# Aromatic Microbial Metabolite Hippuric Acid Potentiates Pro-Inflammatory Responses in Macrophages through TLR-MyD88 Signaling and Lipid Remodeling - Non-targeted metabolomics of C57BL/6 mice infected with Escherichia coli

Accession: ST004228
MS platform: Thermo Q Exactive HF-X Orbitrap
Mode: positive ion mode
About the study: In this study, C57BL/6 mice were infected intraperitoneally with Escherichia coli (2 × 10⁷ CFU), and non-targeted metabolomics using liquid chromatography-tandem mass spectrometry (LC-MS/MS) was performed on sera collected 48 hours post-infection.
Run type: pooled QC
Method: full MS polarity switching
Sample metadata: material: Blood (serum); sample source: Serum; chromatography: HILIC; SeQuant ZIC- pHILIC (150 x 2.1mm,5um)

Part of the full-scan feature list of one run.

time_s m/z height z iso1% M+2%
78 247.170 1.3e6 - - -
78 219.139 1.3e6 - - -
78 267.211 1.2e6 - - -
78 261.185 1.2e6 - - -
78 346.169 1.2e6 - - -
78 163.149 1.2e6 - - -
78 161.097 1.1e6 - - -
78 75.807 1.1e6 - - -
78 135.117 1.1e6 - - -
78 145.102 1.1e6 - - -
78 147.117 1.0e6 - - -
78 147.081 9.7e5 - - -
78 235.170 9.4e5 - - -
78 175.149 9.1e5 - - -
78 207.138 8.9e5 - - -
78 75.808 8.8e5 - - -
78 173.133 8.4e5 - - -
78 191.107 8.1e5 - - -
78 129.070 8.0e5 - - -
78 149.097 8.0e5 - - -
78 137.133 7.9e5 - - -
78 351.290 7.6e5 - - -
78 233.154 7.0e5 - - -
78 201.164 6.9e5 - - -
78 436.343 6.3e5 - - -
78 469.079 6.2e5 - - -
78 115.055 5.6e5 - - -
78 379.212 5.6e5 - - -
78 213.164 5.5e5 - - -
78 410.327 5.5e5 - - -
78 187.149 5.5e5 - - -
78 599.505 5.5e5 - - -
78 298.275 5.4e5 - - -
78 364.285 5.4e5 - - -
78 189.164 5.3e5 - - -
78 377.197 5.2e5 - - -
78 314.270 5.2e5 - - -
78 205.159 5.1e5 - - -
78 445.332 5.1e5 - - -
78 175.112 4.8e5 - - -
78 143.086 4.7e5 - - -
78 157.102 4.7e5 - - -
78 363.181 4.6e5 - - -
78 307.264 4.5e5 - - -
78 323.259 4.3e5 - - -
78 183.117 4.3e5 - - -
78 171.117 4.1e5 - - -
78 361.201 3.9e5 - - -
78 421.332 3.6e5 - - -
78 291.211 3.3e5 - - -
78 393.300 3.3e5 - - -
78 189.128 3.2e5 - - -
78 463.343 3.1e5 - - -
78 203.144 3.0e5 - - -
78 291.232 3.0e5 - - -
78 229.159 2.7e5 - - -
78 349.274 2.7e5 - - -
79 416.229 2.9e6 1 20 -
79 299.259 2.7e6 1 20 -
79 239.165 2.5e6 1 14 -
79 271.227 2.1e6 - - -
79 272.223 1.9e6 - - -
79 229.012 1.9e6 - - -
79 277.217 1.9e6 1 18 -
79 118.065 1.7e6 - - -
79 297.243 1.6e6 - - -
79 283.206 1.6e6 - - -
79 193.123 1.4e6 - - -
79 295.227 1.4e6 - - -
79 205.123 1.3e6 - - -
79 249.185 1.2e6 - - -
79 316.285 1.2e6 - - -
79 354.265 1.0e6 - - -
79 93.070 1.0e6 - - -
79 159.117 9.7e5 - - -
79 251.201 9.5e5 - - -
79 321.243 9.4e5 - - -
79 149.133 9.3e5 - - -
79 343.225 8.4e5 - - -
79 336.254 8.1e5 - - -
79 201.128 8.1e5 - - -
79 395.060 7.9e5 - - -
79 288.254 7.7e5 - - -
79 318.243 7.6e5 - - -
79 585.376 7.2e5 - - -
79 317.212 6.7e5 - - -
79 315.233 6.5e5 - - -
79 325.217 6.4e5 - - -
79 345.243 5.8e5 - - -
79 187.112 5.7e5 - - -
79 393.192 5.6e5 - - -
79 199.149 5.5e5 - - -
79 179.144 5.5e5 - - -
79 235.206 5.2e5 - - -
79 253.253 5.1e5 - - -
79 299.201 5.0e5 - - -
79 283.264 4.9e5 - - -
79 379.176 4.9e5 - - -
79 408.312 4.4e5 - - -
79 275.201 4.2e5 - - -
79 128.062 4.1e5 - - -
79 295.191 4.0e5 - - -
79 203.180 3.9e5 - - -
79 261.222 3.9e5 - - -
79 363.254 3.8e5 - - -
79 255.232 3.8e5 - - -
79 177.092 3.2e5 - - -
79 141.070 2.9e5 - - -
79 217.196 2.7e5 - - -
80 79.384 3.8e6 - - -
80 107.049 2.0e6 - - -
80 319.227 1.4e6 1 24 -
80 275.169 1.2e6 - - -
80 263.201 1.2e6 - - -
80 253.217 9.7e5 - - -
80 242.176 9.3e5 - - -
80 267.196 7.3e5 - - -
80 269.212 5.4e5 - - -
80 315.196 5.0e5 - - -
80 664.382 4.9e5 - - -
80 365.197 4.0e5 - - -
80 207.175 3.8e5 - - -
81 253.144 1.9e6 - - -
81 268.155 1.2e6 - - -
81 265.180 1.0e6 - - -
81 422.340 8.6e5 - - -
81 219.175 7.9e5 - - -
81 281.175 6.2e5 - - -
81 483.982 5.6e5 - - -
81 254.176 3.8e5 - - -
82 628.196 6.0e6 1 48 33
82 79.385 5.9e6 - - -
82 498.805 4.5e6 2 62 -
82 585.318 4.4e6 1 33 -
82 702.215 3.9e6 1 53 34
82 79.496 3.7e6 - - -
82 663.455 3.4e6 1 41 -
82 363.192 3.1e6 - - -
82 178.615 2.7e6 - - -
82 332.872 2.7e6 3 66 -
82 79.496 2.6e6 - - -
82 654.333 2.5e6 1 33 -
82 178.618 2.4e6 - - -
82 391.285 1.9e6 1 21 -
82 427.265 1.7e6 3 63 -
82 637.307 1.7e6 1 34 -
82 141.066 1.5e6 - - -
82 680.481 1.4e6 1 38 -
82 178.866 1.2e6 - - -
82 362.298 9.9e5 - - -
82 52.576 9.7e5 - - -
82 178.869 9.6e5 - - -
82 712.454 8.7e5 - - -
82 536.167 8.1e5 - - -
82 612.165 8.0e5 - - -
82 52.576 7.5e5 - - -
82 79.607 7.3e5 - - -
82 708.408 6.6e5 - - -
82 362.987 6.3e5 - - -
82 292.444 6.3e5 - - -
82 226.043 6.1e5 - - -
82 285.010 5.9e5 - - -
82 391.495 5.7e5 - - -
82 379.228 5.5e5 - - -
82 376.314 5.4e5 - - -
82 332.280 5.2e5 - - -
82 746.460 5.1e5 - - -
82 429.237 5.1e5 - - -
82 191.180 3.6e5 - - -
84 357.215 6.7e6 2 36 -
84 294.862 5.3e6 3 58 -
84 372.101 5.0e6 1 11 10
84 480.158 4.3e6 1 35 24
84 463.131 3.8e6 1 23 23
84 373.099 3.6e6 1 14 -
84 445.121 3.6e6 1 29 20
84 730.465 3.0e6 1 55 -
84 425.776 2.9e6 2 49 -
84 389.254 2.9e6 3 67 -
84 356.069 2.4e6 - - -
84 429.089 2.3e6 1 22 22
84 259.170 2.2e6 1 16 -
84 351.244 2.2e6 3 58 -
84 485.291 2.2e6 1 31 -
84 357.067 1.6e6 - - -
84 372.220 1.5e6 2 38 -
84 583.378 1.4e6 2 89 -
84 440.411 1.2e6 - - -
84 429.374 1.1e6 - - -
84 468.442 9.6e5 - - -
84 292.193 9.1e5 - - -
84 505.088 8.6e5 - - -
84 526.362 8.3e5 - - -
84 455.182 8.3e5 - - -
84 538.145 8.3e5 - - -
84 373.081 8.1e5 - - -
84 490.403 7.5e5 - - -
84 309.537 6.8e5 - - -
84 308.026 6.6e5 - - -
84 463.802 6.3e5 - - -
84 447.100 5.8e5 - - -
84 263.685 5.7e5 - - -
84 431.316 5.6e5 - - -
84 732.444 5.5e5 - - -
84 632.155 5.5e5 - - -
84 521.120 4.4e5 - - -
84 382.045 4.3e5 - - -
84 445.971 4.3e5 - - -
84 315.254 3.6e5 - - -
85 384.773 6.4e6 2 39 -
85 322.078 6.4e6 - - -
85 299.062 6.1e6 - - -
85 107.049 5.9e6 1 7 -
85 224.064 5.9e6 - - -
85 190.072 5.8e6 - - -
85 225.043 4.4e6 - - -
85 298.083 4.0e6 - - -
85 256.851 3.9e6 3 46 -
85 281.052 3.6e6 - - -
85 248.059 3.5e6 - - -
85 599.391 3.5e6 1 30 -
85 149.045 3.1e6 - - -
85 406.139 2.9e6 1 26 -
85 338.342 2.7e6 1 27 -
85 502.317 2.6e6 1 35 -
85 430.244 2.6e6 1 26 -
85 431.069 1.9e6 1 29 -
85 272.186 1.3e6 - - -
85 264.091 1.2e6 - - -
85 415.037 1.0e6 - - -
85 323.077 9.2e5 - - -
85 282.051 9.0e5 - - -
85 167.056 8.8e5 - - -
85 399.251 8.2e5 - - -
85 517.332 8.2e5 - - -
85 251.047 7.5e5 - - -
85 324.075 7.4e5 - - -
85 193.139 7.2e5 - - -
85 301.059 7.2e5 - - -
85 266.187 6.4e5 - - -
85 207.032 6.4e5 - - -
85 558.136 5.7e5 - - -
85 341.353 5.3e5 - - -
85 249.059 5.0e5 - - -
85 202.108 3.8e5 - - -
85 177.164 3.8e5 - - -
85 192.051 3.7e5 - - -
85 313.274 3.5e5 - - -
86 237.149 4.4e6 1 16 -
86 451.319 4.0e6 1 26 -
86 255.160 3.9e6 1 11 -
86 310.238 2.3e6 - - -
86 181.086 1.5e6 - - -
86 322.212 1.4e6 2 58 -
86 309.207 1.0e6 - - -
86 496.274 9.8e5 - - -
86 333.119 8.9e5 - - -
86 199.037 8.9e5 - - -
86 315.205 7.7e5 2 52 -
86 437.266 7.1e5 - - -
86 334.117 6.8e5 - - -
86 285.291 6.4e5 - - -
86 484.117 6.2e5 - - -
86 420.311 5.3e5 - - -
86 151.149 5.0e5 - - -
86 55.765 3.3e5 - - -
86 356.280 3.1e5 - - -
87 376.260 6.3e6 1 24 -
87 332.120 5.8e6 - - -
87 393.287 4.4e6 1 22 -
87 357.050 2.8e6 - - -
87 464.284 2.2e6 1 27 -
87 263.237 2.2e6 - - -
87 355.285 1.7e6 1 27 -
87 267.172 1.0e6 - - -
87 250.039 8.8e5 - - -
87 315.094 8.8e5 - - -
87 245.227 8.7e5 - - -
87 284.295 8.2e5 - - -
87 265.253 7.6e5 - - -
87 357.301 6.9e5 - - -
87 235.133 6.8e5 - - -
87 339.290 5.7e5 - - -
87 326.270 5.6e5 - - -
87 358.049 5.4e5 - - -
87 374.327 5.4e5 - - -
87 50.476 5.0e5 - - -
87 191.071 4.7e5 - - -
87 269.248 3.9e5 - - -
87 226.061 3.8e5 - - -
87 327.253 3.2e5 - - -
87 326.306 3.0e5 - - -
88 279.160 3.3e6 - - -
88 149.060 1.2e6 - - -
88 337.274 1.0e6 - - -
88 453.260 8.8e5 - - -
88 460.255 8.0e5 - - -
88 202.144 7.2e5 - - -
88 84.284 7.1e5 - - -
88 177.087 6.3e5 - - -
88 291.196 5.9e5 - - -
88 177.128 5.1e5 - - -
88 359.047 4.8e5 - - -
88 84.285 4.8e5 - - -
88 732.555 4.7e5 - - -
88 227.201 4.5e5 - - -
88 485.250 4.4e5 - - -
88 482.294 4.4e5 - - -
88 255.196 4.2e5 - - -
88 353.269 3.5e5 - - -
89 415.212 1.9e6 - - -
89 419.776 1.5e6 - - -
89 280.186 1.1e6 3 65 -
89 410.098 5.9e5 - - -
89 387.194 5.6e5 - - -
89 267.123 5.1e5 - - -
89 311.186 5.0e5 - - -
89 300.290 4.9e5 - - -
89 153.128 4.5e5 - - -
89 225.185 4.0e5 - - -
90 485.359 1.9e6 - - -
90 387.181 1.2e6 - - -
90 404.208 8.6e5 - - -
90 393.252 6.6e5 - - -
90 213.149 6.5e5 - - -
90 432.239 4.1e5 - - -
90 325.201 4.0e5 - - -
90 279.196 3.8e5 - - -
90 288.254 3.7e5 - - -
90 283.191 3.3e5 - - -
91 283.031 1.4e6 - - -
91 195.138 1.2e6 - - -
91 363.217 1.1e6 - - -
91 163.112 8.2e5 - - -
91 121.065 7.8e5 - - -
91 239.128 6.4e5 - - -
91 359.029 5.9e5 - - -
91 244.155 4.9e5 - - -
91 621.305 4.9e5 - - -
91 336.079 4.6e5 - - -
91 282.280 4.4e5 - - -
91 297.170 3.9e5 - - -
91 207.102 3.7e5 - - -
91 307.191 3.2e5 - - -
92 121.102 2.0e6 - - -
92 123.117 1.5e6 - - -
92 107.086 1.3e6 - - -
92 211.133 1.2e6 - - -
92 209.118 1.1e6 - - -
92 151.112 1.0e6 - - -
92 125.096 1.0e6 - - -
92 191.165 8.1e5 - - -
92 246.171 7.4e5 - - -
92 324.057 6.9e5 - - -
92 127.076 6.9e5 - - -
92 417.337 6.9e5 - - -
92 185.118 6.5e5 - - -
92 223.133 6.1e5 - - -
92 183.138 5.6e5 - - -
92 85.065 5.2e5 - - -
92 267.160 5.1e5 - - -
92 111.044 4.9e5 - - -
92 301.042 4.5e5 - - -
92 251.165 4.5e5 - - -
92 95.049 4.5e5 - - -
92 376.234 3.9e5 - - -
92 233.154 3.6e5 - - -
94 111.081 1.9e6 - - -
94 228.196 1.4e6 - - -
94 531.311 9.9e5 - - -
94 226.181 9.8e5 - - -
94 244.191 8.8e5 - - -
94 484.232 7.6e5 - - -
94 514.284 5.2e5 - - -
94 195.102 5.2e5 - - -
94 227.023 4.6e5 - - -
94 211.170 4.3e5 - - -
94 330.171 4.2e5 - - -
95 137.096 1.3e6 - - -
95 153.091 1.2e6 - - -
95 243.102 8.3e5 - - -
95 135.081 6.6e5 - - -
95 241.144 5.8e5 - - -
95 269.139 4.2e5 - - -
95 263.165 3.7e5 - - -
95 265.217 3.3e5 - - -
96 97.065 3.7e6 - - -
96 109.102 2.9e6 - - -
96 115.076 2.0e6 - - -
96 181.123 1.3e6 - - -
96 99.044 1.2e6 - - -
96 209.154 7.3e5 - - -
96 221.118 6.5e5 - - -
96 213.113 5.6e5 - - -
96 253.180 5.4e5 - - -
96 351.579 3.9e5 - - -
96 283.155 3.8e5 - - -
97 169.086 2.3e6 - - -
97 109.065 1.3e6 - - -
97 167.107 1.1e6 - - -
